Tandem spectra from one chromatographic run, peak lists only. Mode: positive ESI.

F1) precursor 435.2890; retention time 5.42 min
dominant at m/z 106.078	114.096	145.093	149.021	199.145	207.065	215.181	227.189	233.125	245.189	255.065	265.107	283.218	383.056.

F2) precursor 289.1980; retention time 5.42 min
dominant at m/z 125.074	190.123	207.152.
intermediate at m/z 81.048	125.067	133.103	146.106	169.104	206.938	208.133	208.160	215.119	225.085	229.126.

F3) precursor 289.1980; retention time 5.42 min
dominant at m/z 125.068	125.077	190.125	207.152.
intermediate at m/z 91.054	105.068	119.078	125.058	147.070	160.101	187.087	190.114	191.128	208.143.

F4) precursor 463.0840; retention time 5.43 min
dominant at m/z 301.071.
intermediate at m/z 114.092	265.108	268.220	302.068	302.084	317.065	341.240.
minor at m/z 182.153	207.065	220.187	265.121	267.232	313.176.

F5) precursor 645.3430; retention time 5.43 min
dominant at m/z 433.315	451.316	471.196	601.082	611.206	645.339.
intermediate at m/z 145.044	199.152	454.345	493.285	501.116	543.261	551.198	600.154.

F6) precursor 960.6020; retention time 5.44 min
dominant at m/z 133.088	943.570	960.599.
intermediate at m/z 89.064	177.114	397.239	477.238	944.575.
minor at m/z 441.275	705.399	708.185	842.211	867.333	944.606.

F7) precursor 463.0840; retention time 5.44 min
dominant at m/z 301.070.
intermediate at m/z 114.091	207.071	265.111	302.074	317.067.
minor at m/z 114.098	182.160	223.151	373.109	373.676	381.107	422.179	428.210.

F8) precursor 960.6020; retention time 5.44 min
dominant at m/z 943.580	960.600.
intermediate at m/z 133.084	177.106	265.161	353.226	441.275	942.444	953.161.
minor at m/z 219.123	496.083	842.327	943.542	944.573.

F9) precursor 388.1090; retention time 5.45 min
dominant at m/z 114.091	148.123	196.167	317.194	341.242.
intermediate at m/z 100.114	115.101	157.057	180.081	210.151	213.198	244.174	326.289	361.103.

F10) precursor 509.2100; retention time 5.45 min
dominant at m/z 129.058	149.017	182.112	207.071	232.060	240.225	265.105	284.232	285.201	325.171	347.095	392.213	412.164	427.219.

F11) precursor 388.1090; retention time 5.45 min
dominant at m/z 100.114	101.065	114.094	196.168	201.149	209.175	213.192	214.166	227.178	287.133	305.115	326.281	331.209	347.141.

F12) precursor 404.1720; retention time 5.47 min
dominant at m/z 344.185.
intermediate at m/z 178.055	207.071	216.089	247.056	265.103	323.108	345.185	345.200	363.176	386.315	400.102.
minor at m/z 109.110	268.224.

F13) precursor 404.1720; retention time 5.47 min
dominant at m/z 247.056	344.182.
intermediate at m/z 144.109	149.023	210.147	215.098	278.114	300.272	304.209	333.288	340.233	345.186	345.200	359.253.

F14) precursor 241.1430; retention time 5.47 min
dominant at m/z 120.080	125.024	157.106	165.020	201.066	211.139	212.135	226.154	239.091.
intermediate at m/z 146.101	208.125	210.137	214.128	225.156.

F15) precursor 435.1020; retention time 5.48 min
dominant at m/z 207.066	229.068	252.196	287.112.
intermediate at m/z 149.019	149.028	230.069	265.103	269.103	271.168	288.116.
minor at m/z 81.075	112.110	399.738.

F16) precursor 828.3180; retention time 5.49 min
dominant at m/z 564.247	592.241	593.244	800.312.
intermediate at m/z 465.164	465.180	493.169	547.238	565.240	565.256	575.232	712.223	800.348	810.313.

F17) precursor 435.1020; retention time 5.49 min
dominant at m/z 207.066	229.070	287.112.
intermediate at m/z 149.024	149.031	230.071	252.200	253.196	265.105	287.128.
minor at m/z 229.045	251.100	288.122	298.172.

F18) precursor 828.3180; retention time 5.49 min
dominant at m/z 455.354	465.178	564.244	592.242.
intermediate at m/z 237.091	547.229	593.225	593.239	721.361	784.313	800.324	801.312	801.351	828.319.

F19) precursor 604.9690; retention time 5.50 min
dominant at m/z 299.091.
intermediate at m/z 300.092.
minor at m/z 137.030	148.061	154.068	257.119	281.066	360.850	416.225	445.150	459.166	508.235	587.144	588.371.

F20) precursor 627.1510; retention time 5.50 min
dominant at m/z 101.065	128.081	261.040	266.129	327.212	341.201	438.184	451.021	477.159	565.171	566.174	581.256	610.298	616.427.

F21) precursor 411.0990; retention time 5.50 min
dominant at m/z 87.044	114.091	129.057	138.132	157.053	197.042	204.116	215.099	220.095	237.066	237.074	269.155	329.079	394.276.

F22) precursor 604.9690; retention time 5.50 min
dominant at m/z 299.094.
intermediate at m/z 87.047	285.767	300.098	383.077	475.359	522.369	551.427.
minor at m/z 229.044	265.078	357.157	537.427	559.375	564.957.

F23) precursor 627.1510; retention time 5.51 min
dominant at m/z 102.054	108.091	266.068	299.179	321.063	329.094	408.173	442.043	453.352	483.109	521.091	555.287	565.171	581.176.

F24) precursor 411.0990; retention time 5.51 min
dominant at m/z 91.054	114.094	149.096	157.049	197.043	201.983	215.092	237.064	237.074	237.084	238.084	279.085	329.079	383.129.

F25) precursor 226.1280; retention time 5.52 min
dominant at m/z 196.113	210.127	211.135.
intermediate at m/z 184.113	197.116	212.144	224.144.
minor at m/z 91.056	142.083	167.086	168.077	198.125	199.140	209.123.

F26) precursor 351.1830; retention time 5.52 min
dominant at m/z 99.047	111.049	146.111	163.078	191.071	192.071	206.085	231.184	233.148	249.057	252.128	270.149	291.250	334.223.

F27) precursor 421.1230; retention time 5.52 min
dominant at m/z 87.042	149.022	157.047	189.057	207.062	207.075	215.093	277.078	278.072	335.122.
intermediate at m/z 157.056	208.079	247.180	277.065.

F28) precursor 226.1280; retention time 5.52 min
dominant at m/z 196.119	210.127	211.136.
intermediate at m/z 196.109	197.123.
minor at m/z 143.085	157.086	170.094	198.127	212.125	212.138	212.148	224.141	224.158.

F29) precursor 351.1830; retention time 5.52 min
dominant at m/z 123.084	128.149	131.091	147.046	165.090	193.094	202.131	218.092	231.078	233.149	251.046	270.141	270.154	316.235.

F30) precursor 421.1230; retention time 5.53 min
dominant at m/z 149.024	189.055	207.062	247.100	277.076.
intermediate at m/z 157.043	157.052	207.072	215.092	237.168	239.189	257.125	277.061	278.076.

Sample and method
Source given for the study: cover crops
Preparation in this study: Root exudates analyzed by UPLC coupled to Xevo G2-XS Q-TOF mass spectrometer in fast DDA mode.
Material: root exudate
Project: CoverCrop RootExudates LCMS/MS DDA
